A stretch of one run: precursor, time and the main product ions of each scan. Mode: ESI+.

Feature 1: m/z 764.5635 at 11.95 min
158.9769 52
186.1397 66
342.7392 47
400.2742 49
439.3075 56
447.3101 72
467.3354 142
468.4098 47
496.3428 72
542.3238 47
554.9146 55
568.3937 46
593.4181 49
612.4677 46
621.4472 72
729.2569 49
737.5544 53
740.8643 52
744.8795 249
745.2156 454
745.5491 284
745.8810 120
746.2231 65
759.9963 55
760.2696 47
760.5378 56
762.8761 55
764.5634 999

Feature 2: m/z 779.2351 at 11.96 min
99.0861 27
158.9719 32
331.2317 29
344.2347 25
351.2386 30
373.2496 33
375.2532 22
379.2561 30
389.2669 21
409.2839 38
431.3062 31
433.3078 28
438.2969 30
467.8216 21
489.3478 38
496.8571 22
518.3654 33
525.8818 22
583.4089 21
725.8821 24
759.5505 24
759.8719 24
760.2148 27
765.7997 25
776.5533 25
776.7992 24
777.0669 39
779.2347 999

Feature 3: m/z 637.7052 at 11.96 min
87.0473 82
147.9155 83
157.1288 82
158.9708 193
179.1309 81
197.1250 88
294.9496 103
295.1988 88
301.1892 82
345.2239 86
381.2554 102
388.2641 89
400.8006 84
402.2678 150
409.2865 79
415.9617 89
429.1526 86
438.2941 160
439.3144 97
467.3401 83
489.3700 84
533.3896 90
554.3922 100
604.9322 107
612.9530 81
618.7646 83
635.8327 102
637.7029 999

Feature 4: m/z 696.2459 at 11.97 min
81.0716 73
151.0901 71
158.9711 103
166.1024 84
315.8681 76
363.2079 103
382.2430 71
391.0434 82
416.2699 84
419.2727 76
426.2788 94
445.3090 133
447.2979 79
453.3063 99
483.3155 70
484.9908 82
489.3406 140
526.3607 80
577.3995 72
624.7776 69
632.4985 80
643.9363 74
681.4870 72
681.7514 75
682.1486 84
689.7817 69
693.4968 69
696.2452 999

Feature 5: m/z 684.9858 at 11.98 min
101.0621 159
117.0949 164
165.1405 168
405.2597 168
410.2822 186
416.2739 193
421.2941 166
432.3250 168
439.3122 248
446.8004 168
467.3358 173
468.3127 170
497.3467 170
541.9081 186
584.2339 159
634.4470 173
648.4646 213
649.2115 179
660.2294 166
670.4800 166
670.9897 266
681.5016 241
681.7302 221
681.9861 184
682.3823 164
682.4818 170
683.4836 215
684.9869 999

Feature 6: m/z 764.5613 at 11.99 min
186.1364 28
302.2260 22
400.9371 22
409.2858 31
438.3054 33
438.8190 36
439.3115 31
447.3111 32
466.3193 30
467.3293 48
496.3547 33
505.3569 23
525.3790 38
554.3937 28
554.9127 25
583.4117 32
696.0163 22
729.5402 21
744.5131 21
744.8779 132
745.2092 116
745.5425 56
745.8766 28
758.4479 25
760.2033 21
760.5585 39
762.4913 21
764.5599 999

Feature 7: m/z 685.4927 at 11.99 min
159.1518 90
180.1120 95
186.1331 86
197.1312 96
215.1751 95
255.0692 82
287.1736 84
347.8819 86
407.2695 96
416.9528 103
418.2834 81
419.2740 117
446.8158 104
449.2297 90
482.3400 129
489.3562 132
494.3536 166
511.8662 101
512.3542 84
569.8873 87
575.8951 82
597.2186 92
643.7242 97
663.4688 85
681.9877 120
682.4916 84
683.1671 100
685.4927 999

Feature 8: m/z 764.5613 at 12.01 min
117.0952 18
157.1118 21
273.1902 20
322.7214 21
380.2679 27
380.7598 25
389.2645 21
409.2915 18
409.7960 21
438.3069 21
438.8144 29
439.3080 24
447.3163 33
467.3294 39
467.8316 21
496.3557 29
496.8597 19
525.3807 26
563.3991 20
583.4121 21
583.9246 31
699.5294 19
737.5389 18
744.8781 60
745.1982 26
745.5457 33
745.8875 24
764.5620 999

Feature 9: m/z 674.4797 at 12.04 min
158.9731 337
163.0040 224
327.2415 306
338.2302 227
352.7364 217
389.2630 362
395.2671 227
436.4145 217
461.8592 221
467.8340 300
473.1841 282
482.3346 242
487.6779 221
489.8402 217
517.0698 245
542.6668 230
623.4241 282
637.4523 276
640.3818 217
642.4638 251
652.4517 316
663.4662 267
666.2598 227
670.3970 239
670.7261 429
670.9844 408
671.7618 267
674.4808 999

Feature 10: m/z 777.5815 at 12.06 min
115.0827 936
179.1235 822
299.1976 683
380.2614 512
389.2700 626
390.2677 531
401.2819 512
402.2798 980
403.9665 594
431.7942 797
438.3057 538
460.3217 651
460.8273 999
466.3346 512
489.3407 607
489.8419 797
496.3533 544
496.8452 696
517.8702 715
518.3665 980
547.3959 576
547.8879 929
549.3843 525
576.4030 696
612.4423 670
634.9450 550
662.9593 854
774.2079 519

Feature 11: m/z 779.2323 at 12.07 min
179.1255 19
186.1342 27
380.2669 32
402.2756 18
409.2817 30
431.2954 15
431.7905 35
433.2925 24
438.3012 32
467.3297 15
467.8302 17
489.3367 48
491.3377 20
496.8440 17
518.3657 19
547.3826 21
553.3873 15
554.3948 16
576.4061 20
661.4919 15
671.4813 15
679.4845 24
729.7681 15
743.7810 19
776.0409 19
777.0547 19
777.5624 15
779.2313 999

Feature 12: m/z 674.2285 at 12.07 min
81.0712 59
108.0928 57
158.9742 57
166.0966 55
195.1363 57
235.0322 75
255.1699 88
360.2496 56
374.2586 55
415.2708 59
416.7874 55
431.7905 59
439.1999 59
456.0145 62
461.3049 55
569.3997 83
610.0891 54
611.0716 53
613.9301 65
637.4304 53
652.0381 60
653.5162 61
659.9711 53
662.0053 56
670.7100 57
671.2340 62
674.2250 999

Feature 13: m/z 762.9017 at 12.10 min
186.1300 488
273.1927 257
313.2090 424
322.2172 251
331.2217 298
380.2593 361
389.2669 430
409.2799 999
409.7844 407
438.3040 639
439.3044 269
447.3090 521
467.3224 527
467.8263 498
468.3223 401
496.3471 740
496.8524 259
505.3512 446
525.3675 648
525.8718 270
554.3907 415
583.4149 385
621.4456 288
641.4516 312
679.4789 280
737.5359 322
738.5325 255
760.2183 338

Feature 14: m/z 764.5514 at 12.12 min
117.0925 14
157.1234 10
313.2095 10
380.2590 19
380.7683 17
409.2849 24
429.3054 13
438.3062 32
438.8015 10
439.3098 10
447.3115 14
467.3221 26
467.8271 26
496.3428 29
496.8458 10
497.3470 17
505.3481 19
525.3652 28
525.8630 17
554.3829 22
563.3988 11
583.4138 20
612.4362 16
641.9650 10
679.4786 10
737.5290 14
759.8666 10
764.5527 999

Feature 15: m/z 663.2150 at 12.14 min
81.0779 211
175.1378 190
243.8447 220
245.0102 190
246.9464 205
255.0626 199
262.1307 226
329.2098 220
378.2462 190
387.0894 185
391.9545 255
395.2596 343
402.2753 229
416.8985 190
417.7798 196
431.3047 211
452.3047 190
482.3276 190
482.8429 193
496.3332 208
497.8405 217
533.8754 190
646.2095 240
649.2098 229
655.2515 281
661.2343 188
661.4808 310
663.2179 999

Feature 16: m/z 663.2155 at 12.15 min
117.0955 267
158.9672 400
199.0000 133
221.0073 175
226.9583 134
251.0321 159
255.0667 133
329.1406 138
350.2166 146
353.2403 169
380.0842 140
402.7767 142
416.2809 150
423.2822 133
437.3044 227
447.2950 129
461.2986 188
483.0735 148
488.3266 136
511.3457 150
547.8782 134
613.9337 129
637.4700 134
645.4958 146
648.7374 142
659.7187 284
660.2137 138
663.2162 999

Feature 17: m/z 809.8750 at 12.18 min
337.0720 71
430.2971 68
438.8132 72
447.3006 69
467.8321 136
482.3310 119
508.3492 75
554.3998 71
714.9985 75
721.5411 72
745.1922 70
755.0237 71
763.6531 78
764.2153 940
764.5502 999
764.6621 103
764.7153 80
764.8807 819
764.9847 70
765.2133 581
765.5463 155
765.5632 144
765.8809 100
766.2210 101
777.7690 93
784.8540 77
807.9179 89
808.2615 87

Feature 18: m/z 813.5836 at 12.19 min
175.1388 87
201.1385 75
276.1331 83
342.2241 79
351.2330 71
374.2506 97
394.2438 75
409.7763 102
438.3053 116
520.3328 74
576.4016 75
583.4390 83
627.4212 77
652.7032 73
685.5765 82
710.7469 127
738.8817 74
764.2072 279
764.3010 85
764.5486 394
764.8832 244
764.9967 80
765.0599 78
765.2159 572
765.5498 106
765.8874 216
795.5612 79
813.5811 999

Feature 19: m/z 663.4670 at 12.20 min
175.1415 65
190.9035 124
233.0849 59
388.2551 59
391.9381 63
392.2594 68
409.2836 79
417.7790 67
455.3022 68
467.3359 57
483.3358 76
496.3479 101
509.3493 62
526.3730 58
552.3873 87
583.3862 60
583.4182 85
613.4196 73
622.4366 59
658.7254 62
659.9669 63
660.2097 57
661.4586 68
663.4678 999

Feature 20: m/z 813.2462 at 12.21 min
175.1373 149
204.0968 127
313.7057 100
395.7683 95
438.8008 139
467.3129 145
480.3289 93
505.3551 167
511.3559 223
593.7941 93
662.4554 105
687.8114 97
726.1838 96
759.5151 118
764.2180 513
764.3202 155
764.4265 142
764.5499 722
764.7131 145
764.8794 716
765.2195 411
765.5517 157
765.8975 189
767.5596 99
770.6005 102
794.5859 123
808.5441 96
813.2451 999

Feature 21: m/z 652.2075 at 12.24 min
133.0968 220
216.1383 193
245.0006 187
274.1977 238
312.2218 199
314.1956 205
353.9061 199
366.2372 202
377.2567 211
389.2667 220
401.2697 259
405.2619 226
407.2814 196
423.2784 196
444.8854 189
445.2870 304
461.3076 199
481.2846 189
481.3279 220
494.0018 199
597.4043 214
612.4372 202
614.7537 196
628.4530 199
635.4329 223
647.4324 220
648.7990 196
652.2083 999

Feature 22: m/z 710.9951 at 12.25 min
163.0123 152
232.0272 160
325.2338 173
369.2413 154
373.2449 200
374.2356 209
375.2092 181
396.2647 164
431.8040 143
435.9532 152
446.8121 156
548.0363 156
642.4436 145
663.9358 177
673.9567 297
674.2263 259
674.4724 156
674.7318 249
678.4645 160
680.7396 175
696.2449 179
696.5313 150
696.5989 145
707.1771 211
707.2242 162
707.4971 148
707.9863 160
710.9995 999

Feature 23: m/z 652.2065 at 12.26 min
114.1351 118
158.9715 184
163.0060 121
215.1486 108
287.1964 130
294.9462 99
321.7033 135
336.2042 121
389.2644 140
410.2856 108
459.3243 120
460.3261 111
467.3252 199
468.2969 99
475.8137 126
496.3541 99
496.8381 108
497.3373 120
517.1548 103
554.8928 126
562.8868 121
598.4272 116
604.1139 115
621.4357 104
643.8006 123
648.8242 113
648.9508 135
652.2073 999

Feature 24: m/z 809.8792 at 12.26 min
97.0642 108
99.0852 80
173.1217 84
186.1596 80
201.1427 99
293.2109 86
335.2389 109
351.2222 75
424.3429 78
448.6545 78
481.3365 78
482.3402 138
489.3405 90
569.8724 90
758.2562 88
759.2747 86
763.7678 84
764.2140 678
764.3447 77
764.5454 999
764.6707 77
764.8825 783
765.2175 375
765.5573 252
765.8834 84
768.0474 82
769.2786 105
775.5703 84

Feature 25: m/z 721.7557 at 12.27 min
165.1081 335
208.1355 320
215.1340 388
221.0155 393
255.1640 354
257.0824 398
285.0812 330
285.1718 364
289.9961 335
350.2430 427
360.2395 344
367.2347 330
391.9345 344
424.2877 378
433.2800 344
489.3556 378
503.3334 378
505.3377 325
569.3964 388
613.4530 335
635.9511 335
650.9477 325
673.9673 330
680.4595 344
683.6058 383
685.4730 534
685.9800 601
721.7577 999

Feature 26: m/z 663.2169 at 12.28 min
221.0117 40
291.2462 43
329.2234 39
406.6711 33
409.2691 41
430.9569 34
438.8185 36
467.8256 41
475.3227 43
478.3180 35
490.3312 38
496.3467 69
504.3542 44
518.3594 58
526.3694 44
526.8647 33
533.8602 45
540.3980 33
547.8734 39
584.4233 49
599.4276 51
619.5975 36
628.4619 33
636.9323 33
641.2397 40
642.4837 34
663.2155 999

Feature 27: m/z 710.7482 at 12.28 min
295.1711 219
352.2299 194
373.2396 446
387.9219 197
391.1078 216
402.2573 219
403.2633 287
410.7746 183
424.2890 186
425.2805 202
437.1196 183
449.2856 271
473.1667 295
482.3264 301
494.0054 249
534.3503 213
606.9150 205
658.3882 213
674.2033 183
674.4586 350
674.7144 241
686.4872 213
693.6208 200
696.2479 241
704.1106 208
707.3532 186
708.2312 194
710.7427 999

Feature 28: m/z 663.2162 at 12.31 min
79.0675 45
158.9677 59
186.1343 42
320.0575 40
345.2187 50
345.7293 44
367.9315 41
402.2692 39
429.2788 40
432.7870 60
435.2738 43
468.3199 67
490.8335 54
495.0000 41
497.3342 39
503.3456 40
555.8888 45
577.3895 50
584.8992 49
591.4175 41
606.3969 50
633.2554 41
635.4453 47
660.4557 53
663.2134 999

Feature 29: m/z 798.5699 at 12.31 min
103.0813 63
158.9703 67
221.0091 59
228.8249 61
273.1897 60
329.2522 71
371.2545 60
402.2134 70
402.2682 110
409.2852 59
429.3118 63
431.7785 64
438.2964 82
458.8167 61
489.3196 97
505.3636 84
518.3571 63
518.3979 62
526.3811 62
549.3726 70
576.9023 60
663.6322 66
673.9813 69
758.2604 59
763.5632 68
781.6098 61
793.8841 65
798.5726 999

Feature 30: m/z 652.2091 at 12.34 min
348.9827 64
351.2280 73
361.9203 66
366.2408 61
391.2661 74
401.2535 60
424.2975 61
431.4361 70
439.2862 60
446.8157 63
482.8274 63
494.3152 62
497.3386 75
507.3414 63
514.0983 68
518.9689 60
554.3702 60
554.9022 66
562.8747 65
582.9638 68
601.7021 64
619.0094 89
621.4410 64
638.4594 62
642.4591 63
648.7327 74
652.2084 999

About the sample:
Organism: Mus musculus
Acquired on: maXis
Material: feces
Treatment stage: Post-treatment
Treatment: pHMO in drinking water
Method: C18 reverse phase, positive ESI LC-MS/MS
Time: day after treatment: d14
Keywords: Metabolomics
